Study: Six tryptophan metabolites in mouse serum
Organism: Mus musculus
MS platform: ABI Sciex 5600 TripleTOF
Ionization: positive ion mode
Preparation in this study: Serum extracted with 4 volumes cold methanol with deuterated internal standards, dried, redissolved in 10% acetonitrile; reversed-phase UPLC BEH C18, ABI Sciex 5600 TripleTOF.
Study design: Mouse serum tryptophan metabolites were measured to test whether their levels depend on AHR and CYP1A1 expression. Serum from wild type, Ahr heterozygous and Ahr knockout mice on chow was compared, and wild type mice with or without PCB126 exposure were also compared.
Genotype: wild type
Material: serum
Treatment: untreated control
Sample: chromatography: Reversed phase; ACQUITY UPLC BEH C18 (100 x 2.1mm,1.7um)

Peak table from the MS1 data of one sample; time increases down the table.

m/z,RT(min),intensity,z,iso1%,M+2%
181.0312,1.15,1.5e3,-,-,-
451.0792,1.15,1.4e3,-,-,-
127.0391,1.15,9.5e2,-,-,-
432.0123,1.19,1.1e3,-,-,-
187.0578,1.23,1.9e3,-,-,-
371.1041,1.23,1.2e3,-,-,-
202.4185,1.23,9.1e2,-,-,-
381.0398,1.27,2.0e3,-,-,-
395.0801,1.27,1.4e3,-,-,-
402.9440,1.27,8.2e2,-,-,-
330.0746,1.27,6.3e2,-,-,-
157.0106,1.31,1.5e3,-,-,-
175.1187,1.35,1.3e3,-,-,-
372.1055,1.35,4.4e2,-,-,-
53.0129,1.39,1.0e3,-,-,-
344.1359,1.43,2.1e3,-,-,-
203.4843,1.43,1.6e3,-,-,-
438.9808,1.43,1.2e3,-,-,-
273.1088,1.43,8.4e2,-,-,-
236.9979,1.47,1.6e3,-,-,-
139.0023,1.47,9.2e2,-,-,-
389.2529,1.47,7.1e2,-,-,-
305.9710,1.47,4.4e2,-,-,-
334.9669,1.51,6.9e2,-,-,-
373.2234,1.51,5.5e2,-,-,-
205.9869,1.55,2.0e3,-,-,-
324.0150,1.55,1.4e3,-,-,-
316.9862,1.55,1.3e3,-,-,-
219.0185,1.55,1.1e3,-,-,-
381.0112,1.55,6.0e2,-,-,-
298.0779,1.55,5.0e2,-,-,-
164.9202,1.55,4.7e2,-,-,-
568.9576,1.55,3.9e2,-,-,-
303.0097,1.55,3.9e2,-,-,-
113.0207,1.55,3.4e2,-,-,-
378.9330,1.55,2.9e2,-,-,-
331.9531,1.59,1.4e3,-,-,-
301.0087,1.59,1.2e3,-,-,-
426.0111,1.59,9.5e2,-,-,-
177.9922,1.59,6.4e2,-,-,-
135.0025,1.59,4.7e2,-,-,-
173.0126,1.59,3.4e2,-,-,-
262.1291,1.63,1.2e3,-,-,-
287.9816,1.63,5.0e2,-,-,-
172.0401,1.63,4.0e2,-,-,-
171.0255,1.63,3.7e2,-,-,-
174.9925,1.63,3.6e2,-,-,-
326.0584,1.67,1.6e3,2,25,-
318.0714,1.67,1.3e3,-,-,-
306.1167,1.67,1.1e3,-,-,-
381.0916,1.67,6.4e2,-,-,-
764.0446,1.67,4.7e2,-,-,-
201.9561,1.67,2.5e2,-,-,-
113.0342,1.70,1.9e3,-,-,-
355.0729,1.70,1.8e3,1,24,-
334.0442,1.70,1.6e3,1,31,-
733.1084,1.70,1.6e3,-,-,-
711.1308,1.70,1.3e3,-,-,-
749.0786,1.70,1.2e3,-,-,-
245.0774,1.70,1.1e3,-,-,-
387.0092,1.70,9.4e2,-,-,-
315.1785,1.70,7.6e2,-,-,-
91.0548,1.70,7.5e2,-,-,-
765.0536,1.70,6.6e2,-,-,-
431.2656,1.70,5.2e2,-,-,-
227.0893,1.70,3.2e2,-,-,-
401.2190,1.70,2.8e2,-,-,-
344.1359,1.74,2.0e3,-,-,-
455.0912,1.74,9.2e2,-,-,-
388.1128,1.74,8.5e2,-,-,-
326.1252,1.74,6.9e2,-,-,-
366.0281,1.74,6.9e2,-,-,-
284.1004,1.74,6.3e2,-,-,-
233.1141,1.74,6.1e2,-,-,-
212.0528,1.74,5.5e2,-,-,-
261.0299,1.74,4.9e2,-,-,-
174.1252,1.74,4.6e2,-,-,-
410.9257,1.74,4.5e2,-,-,-
230.9848,1.74,4.3e2,-,-,-
184.0597,1.74,3.0e2,-,-,-
327.0811,1.74,2.2e2,-,-,-
353.0184,1.78,1.3e3,-,-,-
319.9838,1.78,1.2e3,1,28,-
213.9803,1.78,1.2e3,-,-,-
429.9847,1.78,8.7e2,-,-,-
156.9811,1.78,6.3e2,-,-,-
311.9537,1.78,5.3e2,-,-,-
215.9814,1.78,4.1e2,-,-,-
258.9795,1.78,3.4e2,-,-,-
183.0263,1.78,3.0e2,-,-,-
262.8904,1.78,2.7e2,-,-,-
347.9316,1.78,2.7e2,-,-,-
137.0458,1.82,1.9e3,-,-,-
393.0358,1.82,1.6e3,-,-,-
231.0847,1.82,1.5e3,-,-,-
357.0007,1.82,1.5e3,-,-,-
377.0594,1.82,1.4e3,-,-,-
291.1062,1.82,1.2e3,-,-,-
162.9979,1.82,1.2e3,-,-,-
406.0042,1.82,9.7e2,-,-,-
189.9564,1.82,7.6e2,-,-,-
269.0898,1.82,6.9e2,-,-,-
73.0280,1.82,6.9e2,-,-,-
409.9241,1.82,6.3e2,-,-,-
303.0077,1.82,4.4e2,-,-,-
55.0170,1.82,4.3e2,-,-,-
363.9737,1.82,4.1e2,-,-,-
392.0069,1.82,3.4e2,-,-,-
241.0198,1.82,3.4e2,-,-,-
304.9315,1.82,3.3e2,-,-,-
241.1557,1.86,5.4e2,-,-,-
270.9218,1.86,5.2e2,-,-,-
307.9850,1.86,5.1e2,-,-,-
217.9512,1.86,4.6e2,-,-,-
301.1614,1.86,4.2e2,-,-,-
378.9824,1.86,4.0e2,-,-,-
435.0141,1.86,3.9e2,-,-,-
274.1721,1.86,1.7e2,-,-,-
257.1371,1.90,5.2e2,-,-,-
343.1725,1.90,3.9e2,-,-,-
285.1324,1.90,3.7e2,-,-,-
154.0478,1.90,3.0e2,-,-,-
255.1206,1.94,2.9e2,-,-,-
116.0708,1.94,2.6e2,-,-,-
193.9253,1.94,2.5e2,-,-,-
505.3398,1.94,2.1e2,-,-,-
139.0026,1.94,1.5e2,-,-,-
373.1035,1.98,2.1e2,-,-,-
224.9933,2.02,2.6e2,-,-,-
275.9943,2.02,2.1e2,-,-,-
154.9662,2.02,1.3e2,-,-,-
431.2628,2.06,4.2e2,-,-,-
306.0057,2.06,3.5e2,-,-,-
349.9930,2.06,3.4e2,-,-,-
386.1141,2.06,2.7e2,-,-,-
376.8906,2.06,2.2e2,-,-,-
171.0632,2.06,2.1e2,-,-,-
204.9795,2.10,9.3e2,-,-,-
247.0506,2.10,3.6e2,-,-,-
386.0447,2.10,2.9e2,-,-,-
240.9709,2.10,2.8e2,-,-,-
483.3563,2.10,2.6e2,-,-,-
351.0054,2.10,2.0e2,-,-,-
55.0064,2.10,1.7e2,-,-,-
127.0368,2.14,1.4e3,-,-,-
345.0183,2.14,5.8e2,-,-,-
338.0326,2.14,4.4e2,-,-,-
256.9440,2.14,4.3e2,-,-,-
329.0405,2.14,3.9e2,-,-,-
175.9773,2.14,3.6e2,-,-,-
247.9987,2.14,3.3e2,-,-,-
323.1109,2.14,2.7e2,-,-,-
255.9372,2.14,2.2e2,-,-,-
206.9811,2.14,2.2e2,-,-,-
87.0437,2.14,2.1e2,-,-,-
339.0378,2.14,2.0e2,-,-,-
392.2891,2.14,1.7e2,-,-,-
262.0146,2.18,1.4e3,-,-,-
251.0644,2.18,1.3e3,-,-,-
203.9720,2.18,9.5e2,-,-,-
366.0625,2.18,5.8e2,-,-,-
217.9875,2.18,5.6e2,-,-,-
359.9859,2.18,5.5e2,-,-,-
263.0216,2.18,5.2e2,-,-,-
335.1232,2.18,5.0e2,-,-,-
351.0983,2.18,4.9e2,-,-,-
173.0295,2.18,4.6e2,-,-,-
265.0231,2.18,3.9e2,-,-,-
157.9672,2.18,3.1e2,-,-,-
381.9688,2.18,3.0e2,-,-,-
217.0039,2.18,2.7e2,-,-,-
290.0703,2.18,2.0e2,-,-,-
371.0129,2.18,1.7e2,-,-,-
302.0969,2.18,1.6e2,-,-,-
175.0482,2.22,1.0e3,-,-,-
69.0696,2.22,6.4e2,-,-,-
218.9951,2.22,5.0e2,-,-,-
134.1066,2.22,3.9e2,-,-,-
185.0423,2.22,2.9e2,-,-,-
327.1800,2.22,2.7e2,-,-,-
189.0079,2.22,2.5e2,-,-,-
511.3489,2.22,2.4e2,-,-,-
149.0193,2.26,7.1e2,-,-,-
387.0341,2.26,4.7e2,-,-,-
284.1010,2.26,3.8e2,-,-,-
475.2900,2.26,2.5e2,-,-,-
244.9996,2.26,2.2e2,-,-,-
459.2522,2.26,2.2e2,-,-,-
375.0116,2.26,1.8e2,-,-,-
185.0936,2.26,1.7e2,-,-,-
291.1063,2.30,9.2e2,-,-,-
401.2129,2.30,7.7e2,-,-,-
176.0657,2.30,7.2e2,-,-,-
409.2817,2.30,5.9e2,-,-,-
437.0646,2.30,4.1e2,-,-,-
251.1883,2.30,4.0e2,-,-,-
425.3103,2.30,3.9e2,-,-,-
366.2508,2.30,3.8e2,-,-,-
360.9238,2.30,3.6e2,-,-,-
387.2370,2.30,3.2e2,-,-,-
154.0687,2.30,2.6e2,-,-,-
115.0749,2.30,2.5e2,-,-,-
372.0631,2.30,2.2e2,-,-,-
307.0449,2.34,1.3e3,-,-,-
559.1538,2.34,9.1e2,1,54,-
269.0883,2.34,6.3e2,-,-,-
291.9531,2.34,5.2e2,-,-,-
131.9297,2.34,4.6e2,-,-,-
163.0761,2.34,3.0e2,-,-,-
334.0443,2.34,2.3e2,-,-,-
101.0601,2.34,2.2e2,-,-,-
384.2362,2.34,1.8e2,-,-,-
128.0699,2.38,3.7e2,-,-,-
283.9900,2.38,3.5e2,-,-,-
299.1507,2.38,3.1e2,-,-,-
279.1807,2.38,2.9e2,-,-,-
556.1355,2.38,2.7e2,-,-,-
56.9642,2.38,2.6e2,-,-,-
153.0656,2.42,1.9e3,-,-,-
154.0835,2.42,1.6e3,-,-,-
445.1848,2.42,1.2e3,-,-,-
136.0391,2.42,7.8e2,-,-,-
367.2702,2.42,5.1e2,-,-,-
417.2472,2.42,4.8e2,-,-,-
428.0826,2.42,4.5e2,-,-,-
329.1444,2.42,4.4e2,-,-,-
143.9586,2.42,4.1e2,-,-,-
142.9617,2.42,3.3e2,-,-,-
182.9647,2.42,3.0e2,-,-,-
351.2373,2.42,2.8e2,-,-,-
216.0539,2.42,2.7e2,-,-,-
394.2466,2.42,2.4e2,-,-,-
128.9702,2.42,2.1e2,-,-,-
135.9466,2.42,1.6e2,-,-,-
142.9387,2.42,1.3e2,-,-,-
355.0704,2.46,5.5e2,-,-,-
280.9967,2.46,4.1e2,-,-,-
293.1973,2.46,4.0e2,-,-,-
131.6882,2.46,3.3e2,-,-,-
173.9610,2.46,3.1e2,-,-,-
415.0880,2.46,2.9e2,-,-,-
85.8312,2.46,1.9e2,-,-,-
201.9549,2.50,1.7e2,-,-,-
295.0816,2.54,5.0e2,-,-,-
156.9655,2.54,3.5e2,-,-,-
133.9272,2.54,2.3e2,-,-,-
56.9417,2.54,1.8e2,-,-,-
111.0088,2.54,1.5e2,-,-,-
176.9838,2.54,1.3e2,-,-,-
141.9585,2.58,1.9e3,-,-,-
97.9684,2.58,7.5e2,-,-,-
285.2796,2.58,7.1e2,-,-,-
110.0081,2.58,6.8e2,-,-,-
84.9591,2.58,4.5e2,-,-,-
204.0675,2.58,4.0e2,-,-,-
337.2228,2.58,3.8e2,-,-,-
159.9648,2.58,3.4e2,-,-,-
59.0489,2.58,2.7e2,-,-,-
326.0609,2.58,2.7e2,-,-,-
635.1445,2.58,2.5e2,-,-,-
177.1025,2.62,1.4e3,-,-,-
257.2483,2.62,8.8e2,-,-,-
613.1650,2.62,8.0e2,-,-,-
186.9567,2.62,5.1e2,-,-,-
357.1896,2.62,3.0e2,-,-,-
175.0885,2.62,2.8e2,-,-,-
193.0984,2.62,2.7e2,-,-,-
98.9617,2.62,2.0e2,-,-,-
73.9446,2.62,1.1e2,-,-,-
172.9561,2.62,8.8e1,-,-,-
199.0940,2.65,5.7e2,-,-,-
343.1707,2.65,5.6e2,-,-,-
221.0923,2.65,5.2e2,-,-,-
194.1183,2.65,4.7e2,-,-,-
395.2644,2.65,4.2e2,-,-,-
321.0830,2.65,3.7e2,-,-,-
255.1213,2.65,3.0e2,-,-,-
169.0496,2.65,3.0e2,-,-,-
355.0737,2.65,2.6e2,-,-,-
191.0813,2.69,2.0e3,-,-,-
343.0660,2.69,1.2e3,-,-,-
347.1586,2.69,9.0e2,-,-,-
213.0647,2.69,7.7e2,-,-,-
162.0552,2.69,6.2e2,-,-,-
149.0201,2.69,4.1e2,-,-,-
182.0806,2.69,4.0e2,-,-,-
821.3723,2.69,3.8e2,-,-,-
641.1565,2.69,3.4e2,-,-,-
155.0031,2.69,3.3e2,-,-,-
332.1440,2.69,3.2e2,-,-,-
427.0962,2.69,2.8e2,-,-,-
332.2129,2.69,2.0e2,-,-,-
193.9274,2.69,1.8e2,-,-,-
374.1031,2.69,1.6e2,-,-,-
274.1731,2.69,1.5e2,-,-,-
187.9239,2.69,1.1e2,-,-,-
328.0900,2.77,3.5e2,-,-,-
329.1581,2.77,2.1e2,-,-,-
184.0590,2.77,9.3e1,-,-,-
290.1353,2.81,1.4e3,-,-,-
173.0788,2.81,1.1e3,-,-,-
384.1422,2.81,4.2e2,-,-,-
55.0092,2.81,2.4e2,-,-,-
302.1719,2.85,1.9e3,-,-,-
367.1518,2.85,1.8e3,-,-,-
475.2890,2.85,2.2e2,-,-,-
171.0634,2.85,2.1e2,-,-,-
60.0442,2.85,1.8e2,-,-,-
126.9674,2.85,1.6e2,-,-,-
136.9256,2.85,1.2e2,-,-,-
69.0138,2.85,1.1e2,-,-,-
354.1322,2.89,7.6e2,-,-,-
211.0586,2.89,4.4e2,-,-,-
533.3316,2.89,2.6e2,-,-,-
153.0544,2.89,2.2e2,-,-,-
215.0902,2.89,2.1e2,-,-,-
199.0585,2.89,1.6e2,-,-,-
213.0741,2.89,1.4e2,-,-,-
123.0436,2.89,1.2e2,-,-,-
361.1746,2.93,2.2e2,-,-,-
483.3568,2.93,1.9e2,-,-,-
459.2552,2.93,1.9e2,-,-,-
355.1081,2.97,1.8e2,-,-,-
341.0930,2.97,1.2e2,-,-,-
107.0489,3.05,1.6e3,-,-,-
210.0511,3.05,1.1e3,-,-,-
240.1042,3.05,9.9e2,-,-,-
91.0540,3.05,3.0e2,-,-,-
161.9714,3.05,1.6e2,-,-,-
265.0240,3.05,1.4e2,-,-,-
372.2086,3.05,1.4e2,-,-,-
137.9642,3.05,1.1e2,-,-,-
200.0971,3.05,1.0e2,-,-,-
53.8443,3.09,4.3e2,-,-,-
140.9931,3.09,3.6e2,-,-,-
182.9850,3.09,3.5e2,-,-,-
445.2808,3.09,2.7e2,-,-,-
139.9639,3.09,2.6e2,-,-,-
55.0112,3.09,1.6e2,-,-,-
352.2384,3.09,1.6e2,-,-,-
73.9442,3.09,7.4e1,-,-,-
130.9661,3.13,1.6e3,-,-,-
302.1972,3.13,1.5e3,-,-,-
415.2311,3.13,2.9e2,-,-,-
287.1480,3.13,2.7e2,-,-,-
171.9925,3.13,2.2e2,-,-,-
149.0240,3.13,1.7e2,-,-,-
583.4075,3.13,1.4e2,-,-,-
97.0265,3.13,1.3e2,-,-,-
308.0860,3.21,2.9e2,-,-,-
234.9482,3.21,1.3e2,-,-,-
328.1402,3.25,1.1e3,-,-,-
310.1296,3.25,7.1e2,-,-,-
258.8881,3.25,1.8e2,-,-,-
193.9235,3.25,1.8e2,-,-,-
177.9497,3.25,1.5e2,-,-,-
161.9694,3.25,1.4e2,-,-,-
310.2324,3.25,1.1e2,-,-,-
239.2379,3.25,8.8e1,-,-,-
228.0889,3.25,8.6e1,-,-,-
140.0680,3.29,6.7e2,-,-,-
387.2386,3.29,3.6e2,-,-,-
425.1049,3.29,3.6e2,-,-,-
395.2657,3.29,3.3e2,-,-,-
245.1007,3.29,3.3e2,-,-,-
102.0910,3.29,2.7e2,-,-,-
291.9559,3.29,2.5e2,-,-,-
214.1139,3.29,2.5e2,-,-,-
271.1161,3.29,2.0e2,-,-,-
316.1827,3.29,2.0e2,-,-,-
475.2871,3.29,1.8e2,-,-,-
98.9831,3.29,1.8e2,-,-,-
145.9553,3.29,1.6e2,-,-,-
429.2459,3.29,1.5e2,-,-,-
547.3498,3.29,1.5e2,-,-,-
221.1538,3.29,1.2e2,-,-,-
327.0750,3.29,1.0e2,-,-,-
286.1354,3.29,8.8e1,-,-,-
357.1501,3.29,7.9e1,-,-,-
168.0630,3.33,1.9e3,-,-,-
146.0805,3.33,5.6e2,-,-,-
190.0456,3.33,4.5e2,-,-,-
313.1427,3.33,1.2e2,-,-,-
384.1164,3.37,1.2e3,-,-,-
337.0541,3.37,1.9e2,-,-,-
241.0079,3.37,1.8e2,-,-,-
100.0755,3.37,7.7e1,-,-,-
277.1508,3.41,1.8e3,-,-,-
189.0438,3.41,1.4e3,-,-,-
169.0186,3.41,1.0e3,-,-,-
199.0292,3.41,7.6e2,-,-,-
69.0695,3.41,7.2e2,-,-,-
204.0084,3.41,5.5e2,-,-,-
143.0376,3.41,4.6e2,-,-,-
301.0720,3.41,3.7e2,-,-,-
175.0637,3.41,2.5e2,-,-,-
381.0806,3.45,1.3e3,1,23,-
297.1452,3.45,5.3e2,-,-,-
475.2893,3.45,3.1e2,-,-,-
165.0545,3.45,2.4e2,-,-,-
